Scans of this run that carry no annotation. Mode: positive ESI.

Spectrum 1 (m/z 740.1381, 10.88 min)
(75.100, 17), (262.257, 93), (542.499, 75), (560.525, 46), (681.641, 100), (722.548, 69)

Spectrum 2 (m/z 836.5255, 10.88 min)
(114.090, 7), (173.078, 100), (173.133, 8), (173.163, 8), (174.081, 18), (174.124, 28), (174.135, 8), (174.150, 27), (174.190, 35), (441.201, 4), (496.260, 7), (497.283, 5), (553.341, 15), (576.561, 41), (609.400, 42), (664.437, 16), (664.462, 49), (665.447, 66), (665.474, 49), (665.593, 16), (686.411, 8), (686.448, 44), (751.648, 23)

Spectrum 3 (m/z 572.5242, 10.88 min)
(252.268, 5), (254.285, 4), (264.267, 20), (265.249, 7), (282.278, 38), (300.287, 12), (506.491, 4), (536.497, 19), (554.509, 100), (572.522, 46)

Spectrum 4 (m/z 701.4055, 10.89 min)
(355.296, 5), (384.327, 44), (401.353, 34), (665.599, 100), (683.606, 19), (701.410, 36)

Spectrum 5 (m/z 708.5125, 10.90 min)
(383.138, 4), (439.202, 18), (495.266, 61), (551.326, 59), (607.389, 63), (663.451, 100), (708.506, 55)

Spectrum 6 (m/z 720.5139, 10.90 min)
(184.072, 5), (299.255, 19), (383.130, 5), (384.329, 9), (385.318, 9), (386.336, 18), (401.354, 8), (402.358, 14), (403.363, 10), (439.199, 24), (495.265, 52), (523.465, 12), (523.482, 6), (551.330, 19), (607.398, 9), (607.412, 7), (663.451, 8), (663.473, 8), (665.594, 6), (666.621, 8), (667.604, 100), (685.614, 14), (703.624, 60), (708.577, 8), (708.668, 5)

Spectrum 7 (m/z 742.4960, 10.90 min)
(80.051, 100), (439.204, 7), (495.266, 28), (551.329, 30), (607.391, 38), (663.453, 70), (742.494, 60)

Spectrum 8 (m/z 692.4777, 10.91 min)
(86.096, 5), (184.072, 55), (439.186, 8), (495.263, 79), (551.290, 13), (551.320, 70), (551.476, 9), (607.354, 17), (607.380, 10), (607.406, 34), (663.436, 100), (663.466, 21), (674.647, 7)

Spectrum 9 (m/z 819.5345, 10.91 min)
(157.085, 7), (685.436, 83), (735.632, 100), (735.670, 13)

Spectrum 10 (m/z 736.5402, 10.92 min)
(74.097, 82), (384.330, 15), (386.343, 4), (414.365, 12), (414.384, 17), (495.263, 16), (551.312, 8), (551.335, 5), (607.409, 10), (663.456, 17), (683.594, 4), (695.673, 5), (736.535, 100)

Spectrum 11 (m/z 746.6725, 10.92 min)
(184.072, 5), (384.322, 42), (401.352, 28), (549.481, 6), (665.595, 100), (666.594, 6), (683.598, 17), (701.612, 57), (702.621, 5)

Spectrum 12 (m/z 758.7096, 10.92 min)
(184.072, 6), (355.078, 5), (355.287, 5), (384.329, 31), (395.361, 4), (401.356, 20), (403.370, 5), (414.368, 25), (430.088, 4), (431.405, 22), (503.086, 4), (504.120, 5), (665.580, 13), (665.615, 5), (695.633, 100), (695.680, 8), (713.644, 37)

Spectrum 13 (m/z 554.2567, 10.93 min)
(80.052, 15), (83.086, 4), (250.258, 5), (252.271, 8), (264.268, 24), (266.282, 17), (278.282, 60), (282.275, 6), (296.291, 16), (506.496, 5), (518.487, 57), (519.548, 6), (536.501, 100)

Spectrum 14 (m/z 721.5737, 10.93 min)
(60.081, 7), (131.085, 5), (384.327, 37), (385.336, 9), (386.324, 7), (387.326, 7), (403.344, 8), (495.237, 13), (495.260, 26), (524.474, 9), (551.314, 18), (551.336, 11), (607.392, 25), (608.396, 7), (663.409, 7), (663.447, 30), (663.470, 16), (665.581, 10), (667.604, 12), (668.599, 100), (704.609, 21), (704.631, 20)

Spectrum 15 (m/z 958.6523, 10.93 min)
(145.125, 5), (189.155, 5), (251.186, 32), (279.181, 26), (296.208, 100), (607.380, 17), (663.452, 61), (680.462, 5), (721.583, 6), (721.604, 6), (764.639, 5)

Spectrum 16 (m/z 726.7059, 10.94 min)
(364.355, 5), (381.384, 19), (411.427, 5), (645.626, 49), (663.624, 9), (663.650, 14), (675.675, 5), (681.646, 32), (681.679, 6), (685.432, 100), (686.427, 13), (686.454, 10)

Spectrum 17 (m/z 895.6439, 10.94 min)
(116.972, 4), (195.035, 53), (232.157, 6), (381.396, 8), (401.349, 7), (665.593, 41), (683.600, 4), (683.626, 4), (685.427, 6), (685.453, 6), (701.566, 2), (701.617, 36), (726.587, 11), (895.637, 100)

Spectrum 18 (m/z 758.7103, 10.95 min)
(74.099, 8), (341.021, 5), (384.325, 33), (401.353, 21), (414.373, 31), (431.385, 9), (431.410, 21), (504.093, 6), (667.617, 10), (695.646, 100), (695.675, 26), (701.602, 7), (713.637, 16), (713.670, 9), (758.705, 20)

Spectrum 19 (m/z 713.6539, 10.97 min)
(105.072, 5), (384.324, 20), (386.338, 15), (401.355, 18), (414.373, 42), (431.399, 20), (695.632, 100), (696.657, 6), (713.645, 24)

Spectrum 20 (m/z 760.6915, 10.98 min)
(355.305, 6), (384.327, 40), (401.353, 35), (665.595, 100), (683.607, 25), (701.618, 55), (760.692, 11)

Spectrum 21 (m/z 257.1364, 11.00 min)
(86.097, 2), (88.078, 1), (257.136, 100)

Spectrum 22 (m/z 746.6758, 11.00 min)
(285.241, 30), (339.288, 25), (355.304, 4), (384.326, 47), (401.350, 32), (549.482, 51), (665.593, 100), (669.615, 5), (683.601, 21), (701.619, 58)

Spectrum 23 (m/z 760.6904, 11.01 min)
(384.325, 39), (386.345, 6), (401.352, 31), (665.597, 100), (683.605, 27), (701.612, 55), (702.619, 5), (760.693, 14)

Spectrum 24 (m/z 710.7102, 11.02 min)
(100.113, 5), (364.359, 5), (366.371, 6), (381.392, 32), (383.396, 22), (383.418, 5), (423.350, 14), (647.607, 11), (647.642, 100), (647.669, 7), (665.647, 95), (665.680, 20), (674.619, 9), (675.594, 9), (692.558, 7), (692.601, 23), (692.647, 4), (692.684, 4)

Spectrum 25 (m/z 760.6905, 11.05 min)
(355.300, 5), (384.323, 27), (401.352, 26), (665.596, 100), (666.604, 4), (683.602, 17), (701.619, 52), (723.600, 30), (760.695, 19)

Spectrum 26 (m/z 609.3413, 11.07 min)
(73.050, 2), (81.068, 1), (149.127, 1), (221.084, 3), (267.007, 1), (281.053, 8), (304.259, 4), (311.259, 1), (338.283, 6), (346.310, 2), (355.048, 2), (355.070, 10), (383.349, 2), (400.993, 1), (564.445, 2), (574.471, 1), (574.491, 4), (591.400, 2), (609.338, 100)

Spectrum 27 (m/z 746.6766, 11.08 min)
(285.244, 5), (355.299, 5), (384.326, 42), (401.355, 30), (549.481, 8), (665.596, 100), (683.603, 21), (701.616, 46), (746.671, 11)

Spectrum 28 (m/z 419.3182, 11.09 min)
(46.069, 65), (71.086, 89), (111.041, 36), (149.022, 100), (201.106, 62), (276.230, 48), (402.226, 39)

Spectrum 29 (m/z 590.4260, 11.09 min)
(46.067, 5), (111.043, 8), (121.065, 25), (155.071, 6), (173.078, 54), (183.099, 7), (201.109, 27), (247.201, 31), (291.236, 34), (373.173, 14), (373.186, 72), (447.266, 26), (573.293, 89), (573.313, 24), (573.382, 9), (573.407, 60), (573.452, 18), (590.418, 100)

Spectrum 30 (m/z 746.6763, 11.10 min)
(355.303, 5), (384.326, 49), (401.352, 35), (665.596, 100), (683.608, 21), (701.615, 55)

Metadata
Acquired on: TripleTOF 5600
Sample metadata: run type: pooled QC; method: positive mode, TripleTOF 5600
Dataset: Nitrogen deposition soil samples
Keywords: untargeted soil metabolomics
